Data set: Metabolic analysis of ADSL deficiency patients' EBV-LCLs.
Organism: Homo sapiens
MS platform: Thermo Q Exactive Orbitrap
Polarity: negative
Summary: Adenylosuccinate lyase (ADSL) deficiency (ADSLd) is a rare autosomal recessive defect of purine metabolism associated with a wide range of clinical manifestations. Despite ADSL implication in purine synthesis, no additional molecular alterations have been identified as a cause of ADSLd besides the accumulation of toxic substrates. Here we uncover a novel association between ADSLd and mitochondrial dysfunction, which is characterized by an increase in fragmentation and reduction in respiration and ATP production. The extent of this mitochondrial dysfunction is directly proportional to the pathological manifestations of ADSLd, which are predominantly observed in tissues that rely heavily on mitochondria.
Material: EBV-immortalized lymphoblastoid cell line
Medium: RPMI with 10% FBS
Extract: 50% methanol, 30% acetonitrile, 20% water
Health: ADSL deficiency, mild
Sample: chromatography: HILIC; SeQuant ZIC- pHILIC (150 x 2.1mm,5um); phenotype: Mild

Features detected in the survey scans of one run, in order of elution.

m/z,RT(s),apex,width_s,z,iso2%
256.918,737,1.2e5,10,-,-
194.962,737,1.1e5,11,-,-
164.957,737,1.0e5,28,-,-
294.906,737,8.5e4,23,-,-
624.802,737,8.5e4,13,-,-
194.928,737,7.5e4,16,-,-
177.940,737,5.4e4,16,-,-
356.862,738,1.7e5,16,-,-
272.924,738,1.4e5,21,-,-
189.052,738,1.3e5,10,-,-
684.833,738,9.2e4,10,-,-
336.877,738,7.7e4,14,-,-
432.857,739,1.9e5,28,-,-
98.967,739,1.8e5,15,-,-
136.950,739,1.8e5,33,-,-
185.902,739,1.0e5,20,-,-
152.927,741,5.6e5,54,-,-
232.894,741,2.0e5,30,-,-
194.918,741,1.4e5,20,-,-
330.871,741,1.3e5,20,-,-
156.936,741,9.7e4,9,-,-
652.757,741,9.0e4,11,-,-
335.880,741,8.3e4,14,-,-
252.924,742,2.7e5,28,-,-
256.910,742,2.4e5,15,-,-
728.796,742,1.6e5,34,-,-
99.045,742,1.2e5,295,-,-
513.822,742,1.0e5,5,-,-
249.171,742,8.3e4,8,-,-
96.957,743,1.6e5,6,-,-
176.927,743,1.5e5,23,-,-
338.989,743,1.3e5,8,-,-
454.839,743,1.3e5,16,-,-
364.945,743,1.1e5,10,-,-
221.150,743,9.3e4,24,-,-
111.045,743,7.5e4,13,-,-
170.090,743,6.7e4,8,-,-
145.062,743,6.5e4,23,-,-
630.819,744,2.9e5,37,-,-
241.012,744,2.5e5,10,-,-
